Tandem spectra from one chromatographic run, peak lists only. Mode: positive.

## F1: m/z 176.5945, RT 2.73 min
mass <- c(95.0158, 86.0104, 142.0720, 151.0747, 133.0663, 77.0057, 116.9737, 141.0121, 132.9689, 79.0283, 152.9923, 159.0222, 167.0087, 93.0182, 107.0241, 104.0189, 130.0494, 96.0134, 173.0325, 124.0577, 134.9834, 117.9734, 79.0033, 170.9993, 120.9582, 143.0704, 83.0934, 102.0244, 122.0407, 85.0307, 100.9784)
relInt <- c(1.00, 0.48, 0.24, 0.17, 0.17, 0.16, 0.15, 0.10, 0.09, 0.08, 0.08, 0.07, 0.06, 0.06, 0.06, 0.05, 0.05, 0.05, 0.05, 0.05, 0.05, 0.04, 0.04, 0.04, 0.04, 0.03, 0.03, 0.03, 0.03, 0.03, 0.03)

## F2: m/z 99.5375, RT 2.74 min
mass <- c(97.0159, 88.0128, 86.0105, 98.0161, 95.0186, 74.9453, 92.9546)
relInt <- c(1.00, 0.25, 0.21, 0.20, 0.12, 0.10, 0.08)

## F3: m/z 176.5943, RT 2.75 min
mass <- c(95.0148, 86.0110, 142.0720, 159.0206, 152.9962, 133.0632, 173.0321, 168.9876, 100.9820, 150.9766, 77.0062, 116.9725, 171.0065, 96.0151, 84.9670, 97.0108, 134.9845, 145.0002, 107.0242, 124.0688, 131.0945, 120.0404, 131.0092, 89.9952, 141.0113, 136.0706, 151.0668, 95.0789, 119.9981, 94.0330, 112.9144, 167.0080, 157.9718, 103.0328, 130.0518, 134.9460)
relInt <- c(1.00, 0.38, 0.18, 0.18, 0.16, 0.12, 0.11, 0.10, 0.09, 0.08, 0.07, 0.07, 0.06, 0.06, 0.06, 0.05, 0.05, 0.05, 0.05, 0.04, 0.04, 0.04, 0.04, 0.04, 0.04, 0.04, 0.04, 0.04, 0.04, 0.04, 0.04, 0.04, 0.03, 0.03, 0.03, 0.03)

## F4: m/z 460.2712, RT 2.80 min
mass <- c(119.0912, 107.0919, 135.0867, 415.2182, 83.0560, 105.0758, 120.0946, 91.0616, 119.0669, 265.1221, 375.8056, 109.0707, 380.0658, 92.0632, 427.8174, 288.0085, 337.3826, 307.8412, 151.0368, 186.9954, 214.8513, 362.8569, 74.9446, 77.0281, 85.0331, 119.0232, 122.0076, 174.9822, 321.8752, 316.8363, 328.3717, 190.9671, 199.9598, 308.9097, 429.3341, 84.9651)
relInt <- c(1.00, 0.52, 0.17, 0.16, 0.08, 0.07, 0.07, 0.06, 0.05, 0.05, 0.04, 0.04, 0.04, 0.04, 0.04, 0.04, 0.04, 0.03, 0.03, 0.03, 0.03, 0.03, 0.03, 0.03, 0.03, 0.03, 0.03, 0.03, 0.03, 0.03, 0.03, 0.03, 0.03, 0.03, 0.03, 0.03)

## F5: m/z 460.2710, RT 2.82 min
mass <- c(119.0913, 107.0917, 135.0863, 120.0952, 85.0359, 172.9585, 91.0596, 200.9665, 79.0596, 339.8618, 104.0675, 108.0958, 393.8360, 111.0177, 248.9085, 96.0461, 322.8812, 329.1485, 111.0512, 367.3347, 368.8826, 129.0573, 99.0548, 246.9258, 87.0569, 107.0475, 194.9319, 263.1538, 324.1320, 143.0741, 119.0657, 308.8535, 345.9117, 360.1167, 390.8474, 105.0781)
relInt <- c(1.00, 0.40, 0.29, 0.08, 0.08, 0.06, 0.06, 0.06, 0.05, 0.04, 0.04, 0.04, 0.04, 0.04, 0.04, 0.03, 0.03, 0.03, 0.03, 0.03, 0.03, 0.03, 0.03, 0.03, 0.03, 0.03, 0.03, 0.03, 0.03, 0.03, 0.03, 0.03, 0.03, 0.03, 0.03, 0.03)

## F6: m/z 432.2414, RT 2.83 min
mass <- c(107.0926, 119.0913, 120.0943, 133.0678, 135.0830, 147.0674, 105.0769, 268.8823, 172.9575, 172.9709, 91.0573, 190.9682, 223.0528, 277.9013, 309.0256, 75.0437, 194.9511, 354.0678, 430.2733, 83.0545, 263.8883, 95.0574, 252.8382, 215.0562, 298.0314, 145.0247, 366.8779, 390.8189, 195.9455, 294.1851, 225.0800, 230.8964, 79.0640, 139.0439, 281.1408, 362.2489)
relInt <- c(1.00, 0.83, 0.24, 0.22, 0.17, 0.17, 0.15, 0.15, 0.14, 0.11, 0.11, 0.10, 0.09, 0.09, 0.09, 0.09, 0.09, 0.09, 0.09, 0.08, 0.08, 0.08, 0.08, 0.07, 0.07, 0.07, 0.07, 0.07, 0.07, 0.07, 0.07, 0.07, 0.06, 0.06, 0.06, 0.06)

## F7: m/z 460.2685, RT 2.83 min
mass <- c(119.0912, 107.0920, 91.0598, 120.0976, 172.9560, 119.0636, 135.0852, 105.0752, 415.2117, 392.0430, 136.9346, 288.8967, 85.0477, 242.0400, 83.0578, 133.0739, 223.0318, 375.8123, 183.0597, 341.3942, 411.8241, 243.1295, 323.9702, 105.0505, 142.0813, 161.0981, 290.0239, 350.8658, 79.0606, 140.9251, 283.9000, 457.3110, 190.9651, 193.0001, 348.9107, 393.4117)
relInt <- c(1.00, 0.62, 0.23, 0.16, 0.15, 0.14, 0.11, 0.11, 0.10, 0.10, 0.09, 0.07, 0.07, 0.07, 0.07, 0.07, 0.07, 0.06, 0.06, 0.06, 0.06, 0.05, 0.05, 0.05, 0.05, 0.05, 0.05, 0.05, 0.05, 0.05, 0.05, 0.05, 0.05, 0.05, 0.05, 0.05)

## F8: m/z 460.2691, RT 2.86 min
mass <- c(119.0894, 107.0872, 135.0825, 119.0632, 111.0555, 172.9528, 228.9838, 373.8572, 415.2071, 338.8426, 83.0585, 161.1001, 194.9454, 330.8860, 183.0259, 299.9057, 136.9372, 196.1428, 223.9114, 85.0360, 91.0592, 133.9763, 190.9651, 257.0546, 342.3239, 81.0780, 103.0463, 405.0310, 282.1494, 252.9309, 360.8044, 415.1496, 185.0704, 213.0221, 308.9801, 98.9927)
relInt <- c(1.00, 0.48, 0.34, 0.29, 0.27, 0.20, 0.19, 0.19, 0.18, 0.18, 0.15, 0.15, 0.15, 0.15, 0.14, 0.14, 0.14, 0.14, 0.14, 0.13, 0.13, 0.13, 0.13, 0.13, 0.13, 0.13, 0.13, 0.13, 0.12, 0.12, 0.12, 0.12, 0.11, 0.11, 0.11, 0.11)

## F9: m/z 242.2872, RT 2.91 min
mass <- c(242.2882, 145.0460, 210.0762, 119.9603, 91.0071, 214.9326, 79.0254, 179.0085, 95.0555, 200.2032, 203.0662, 113.0203, 172.0735, 83.0925, 176.9439, 85.1077, 232.9688, 172.9025, 186.9946, 98.9886, 104.9967, 156.8987, 220.9100, 197.0121, 211.8660, 181.0174, 95.0211, 178.9766, 100.9973, 203.0905, 131.9550)
relInt <- c(1.00, 0.11, 0.10, 0.09, 0.07, 0.07, 0.07, 0.07, 0.06, 0.06, 0.06, 0.06, 0.06, 0.05, 0.05, 0.05, 0.05, 0.05, 0.05, 0.04, 0.04, 0.04, 0.04, 0.04, 0.04, 0.04, 0.03, 0.03, 0.03, 0.03, 0.03)

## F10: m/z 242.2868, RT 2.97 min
mass <- c(242.2867, 138.0511, 186.9941, 161.9686, 113.9897, 183.0980, 218.0841, 231.0957, 168.9863, 231.9342, 133.0690, 93.9610, 173.1442, 207.0548, 227.0049, 190.9182, 184.9533, 229.9301, 129.0546, 233.9339)
relInt <- c(1.00, 0.12, 0.11, 0.10, 0.10, 0.10, 0.09, 0.09, 0.08, 0.08, 0.07, 0.07, 0.07, 0.07, 0.06, 0.06, 0.05, 0.05, 0.04, 0.04)

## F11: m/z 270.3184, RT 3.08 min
mass <- c(270.3168, 133.0682, 175.0048, 158.0015, 133.1054, 216.8663, 77.0261, 103.1013, 155.0596, 106.9681, 153.0468, 170.0052, 222.9138, 117.0728, 225.2258, 143.0914, 123.1193, 126.0953, 251.1170)
relInt <- c(1.00, 0.19, 0.14, 0.09, 0.08, 0.08, 0.08, 0.08, 0.07, 0.07, 0.07, 0.07, 0.07, 0.06, 0.06, 0.06, 0.06, 0.05, 0.05)

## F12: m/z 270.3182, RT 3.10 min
mass <- c(270.3185, 219.0241, 244.0957, 141.9830, 235.9505, 79.0580, 85.1037, 156.9917, 223.9043, 105.0784, 116.9873, 217.0765, 133.0843, 157.0067, 227.0576, 116.9377, 145.1112, 160.8879, 168.9884, 154.9409, 178.9922, 222.9568, 158.8973, 172.9560, 116.9781, 120.9737, 137.0329, 201.0747, 259.0002, 182.9336)
relInt <- c(1.00, 0.07, 0.07, 0.06, 0.06, 0.06, 0.06, 0.06, 0.06, 0.06, 0.06, 0.05, 0.05, 0.05, 0.05, 0.05, 0.04, 0.04, 0.04, 0.04, 0.04, 0.04, 0.04, 0.04, 0.04, 0.04, 0.03, 0.03, 0.03, 0.03)

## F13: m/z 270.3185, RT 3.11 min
mass <- c(270.3157, 172.9565, 152.9614, 158.9142, 108.0462, 221.9106, 167.9769, 260.9384, 249.1080, 158.8929, 137.0094, 140.9873, 234.9605, 217.9502, 160.9637, 81.0744, 233.0760, 86.1026, 121.9817, 239.8128, 253.1442, 157.0033, 247.0875, 268.3099, 266.9120, 191.0499, 84.9642, 155.0598, 163.0101, 197.0159)
relInt <- c(1.00, 0.14, 0.13, 0.13, 0.12, 0.09, 0.08, 0.08, 0.08, 0.07, 0.07, 0.07, 0.07, 0.07, 0.06, 0.06, 0.06, 0.06, 0.06, 0.06, 0.06, 0.06, 0.05, 0.05, 0.05, 0.05, 0.05, 0.05, 0.04, 0.04)

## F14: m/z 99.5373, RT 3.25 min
mass <- c(97.0174, 88.0330, 88.0117, 92.9544, 79.0246, 97.0375, 76.9365, 96.9191, 97.9964, 79.0079, 98.0191, 80.0021, 86.0264, 86.0064, 88.1238, 74.9409, 93.9563)
relInt <- c(1.00, 0.19, 0.18, 0.16, 0.15, 0.13, 0.12, 0.12, 0.11, 0.11, 0.11, 0.10, 0.10, 0.10, 0.10, 0.06, 0.05)

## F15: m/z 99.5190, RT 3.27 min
mass <- c(97.0156, 98.0156, 88.0125, 79.0058, 92.9553, 88.0340, 95.9964, 96.0103, 89.0072, 74.9441, 80.0025)
relInt <- c(1.00, 0.29, 0.27, 0.16, 0.14, 0.12, 0.10, 0.09, 0.08, 0.08, 0.07)

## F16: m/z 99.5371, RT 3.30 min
mass <- c(97.0164, 88.0116, 98.0155, 79.0042, 79.0266, 74.9434, 88.0285, 96.0146, 97.0937, 76.9389)
relInt <- c(1.00, 0.44, 0.23, 0.13, 0.11, 0.09, 0.07, 0.07, 0.04, 0.04)

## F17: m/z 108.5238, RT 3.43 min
mass <- c(97.0151, 96.0178, 106.0225, 84.0105, 87.0095, 85.0153, 74.9434, 91.0572, 104.0016)
relInt <- c(1.00, 0.34, 0.34, 0.28, 0.17, 0.14, 0.12, 0.11, 0.07)

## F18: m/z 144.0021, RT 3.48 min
mass <- c(84.9663, 131.9680, 121.9723, 122.0312, 97.0116, 79.0075, 84.9360, 120.9677, 133.9843, 128.0455, 74.9437, 100.1189, 99.0075, 120.9880, 122.9808, 138.9547, 102.9734)
relInt <- c(1.00, 0.23, 0.18, 0.14, 0.10, 0.09, 0.09, 0.09, 0.09, 0.08, 0.08, 0.08, 0.08, 0.06, 0.05, 0.04, 0.04)

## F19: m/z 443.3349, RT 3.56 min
mass <- c(443.3332, 154.9480, 79.0624, 190.9650, 121.0610, 107.0877, 172.9531, 346.9338, 102.9351, 118.9257, 180.9641, 411.3088, 197.9423, 126.0651, 141.0232, 186.0693, 211.9823, 213.9781, 86.0963, 136.9382, 179.1147, 333.8676, 339.9993, 360.2405, 95.0823, 156.8951, 189.9276, 207.9369, 240.9778, 247.1193, 253.9771, 340.3054, 136.9961, 98.9902, 94.9490, 171.0836)
relInt <- c(1.00, 0.26, 0.15, 0.14, 0.12, 0.12, 0.12, 0.12, 0.11, 0.11, 0.11, 0.11, 0.10, 0.10, 0.10, 0.10, 0.10, 0.10, 0.09, 0.09, 0.09, 0.09, 0.09, 0.09, 0.09, 0.09, 0.09, 0.09, 0.09, 0.09, 0.09, 0.09, 0.09, 0.08, 0.08, 0.08)

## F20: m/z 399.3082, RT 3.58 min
mass <- c(399.3054, 190.9635, 136.9408, 324.8542, 98.9920, 92.9960, 99.0953, 344.0860, 317.0001, 81.0735, 211.0038, 246.8504, 92.0647, 118.9233, 118.9845, 134.9975, 201.0869, 228.9386, 299.9091, 273.8792, 276.0013, 283.0672, 95.0912, 223.0343, 167.9740, 170.9745, 172.9697, 185.0499, 233.0334, 272.9314, 124.0891, 290.9184, 252.9764, 165.0128, 172.9247, 216.9071)
relInt <- c(1.00, 0.44, 0.34, 0.21, 0.17, 0.16, 0.16, 0.15, 0.15, 0.14, 0.14, 0.14, 0.14, 0.14, 0.14, 0.13, 0.13, 0.13, 0.13, 0.12, 0.12, 0.12, 0.12, 0.12, 0.11, 0.11, 0.11, 0.11, 0.11, 0.11, 0.11, 0.11, 0.10, 0.10, 0.10, 0.10)

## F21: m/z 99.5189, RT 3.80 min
mass <- c(97.0161, 88.0108, 98.0119, 92.9531, 78.0061, 79.0291, 87.0104, 84.9539)
relInt <- c(1.00, 0.19, 0.19, 0.17, 0.13, 0.11, 0.07, 0.06)

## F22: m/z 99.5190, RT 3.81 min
mass <- c(97.0159, 98.0145, 88.0110, 89.0144, 77.9584, 88.0285, 74.9454, 97.1093)
relInt <- c(1.00, 0.13, 0.13, 0.08, 0.05, 0.05, 0.04, 0.03)

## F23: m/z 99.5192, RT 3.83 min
mass <- c(97.0163, 88.0119, 74.9447, 96.9872, 98.0117, 94.9475, 95.0115, 92.9542, 89.0104)
relInt <- c(1.00, 0.29, 0.28, 0.14, 0.12, 0.11, 0.10, 0.09, 0.07)

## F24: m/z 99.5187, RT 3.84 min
mass <- c(97.0152, 88.0117, 98.0120, 79.0058, 92.9541, 87.0134, 89.1092, 89.0009, 97.0378, 85.9469, 74.9454, 89.0944)
relInt <- c(1.00, 0.37, 0.19, 0.14, 0.11, 0.08, 0.07, 0.06, 0.05, 0.04, 0.04, 0.04)

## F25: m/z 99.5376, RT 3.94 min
mass <- c(97.0163, 88.0118, 98.0121, 92.9552, 79.0050, 76.9335, 74.9431, 97.1199)
relInt <- c(1.00, 0.51, 0.19, 0.17, 0.08, 0.06, 0.05, 0.04)

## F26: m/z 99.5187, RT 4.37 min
mass <- c(97.0157, 88.0109, 98.0142, 89.0093, 75.9501, 84.9521)
relInt <- c(1.00, 0.38, 0.28, 0.13, 0.09, 0.09)

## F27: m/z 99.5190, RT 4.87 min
mass <- c(97.0140, 88.0114, 76.5222, 97.5133, 94.5138, 76.5045, 85.5293)
relInt <- c(1.00, 0.88, 0.76, 0.52, 0.37, 0.33, 0.27)

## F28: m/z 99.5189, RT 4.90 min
mass <- c(97.0161, 88.0109, 97.9876, 95.0175, 89.0093, 84.0053, 80.0034, 97.8843, 86.0327)
relInt <- c(1.00, 0.43, 0.15, 0.10, 0.09, 0.08, 0.06, 0.06, 0.05)

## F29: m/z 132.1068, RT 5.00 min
mass <- c(97.0163, 86.1038, 88.0112, 106.0224, 107.0142, 115.9697, 98.0151, 92.9548, 79.0052, 102.9546, 117.9665, 124.9713, 74.9333)
relInt <- c(1.00, 0.63, 0.50, 0.43, 0.30, 0.29, 0.27, 0.18, 0.17, 0.10, 0.08, 0.08, 0.05)

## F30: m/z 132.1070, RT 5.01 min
mass <- c(97.0154, 106.0214, 88.0119, 117.9657, 98.0143, 118.9709, 89.0098, 126.9667, 116.9823, 121.9679, 86.1043, 99.0122, 107.0177, 90.0021, 104.9215, 110.9644, 102.9455, 115.9687, 119.9697, 98.8856, 102.9638, 118.8697)
relInt <- c(1.00, 0.75, 0.32, 0.29, 0.29, 0.28, 0.23, 0.20, 0.19, 0.17, 0.16, 0.16, 0.16, 0.10, 0.10, 0.09, 0.08, 0.08, 0.07, 0.05, 0.05, 0.05)

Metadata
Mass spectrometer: impact
Study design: Mouse ears were infected intradermally with Leishmania major or left uninfected, and tissue from the lesion center and the surrounding edge was collected 8 weeks later. The study asks how infection changes host tissue metabolite profiles, mainly glycerophosphocholines.
Run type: blank
Method: organic extract, LC-MS positive
Study: Leishmania major ear infection Apr 2017
Tags: cutaneous leishmaniasis, ear
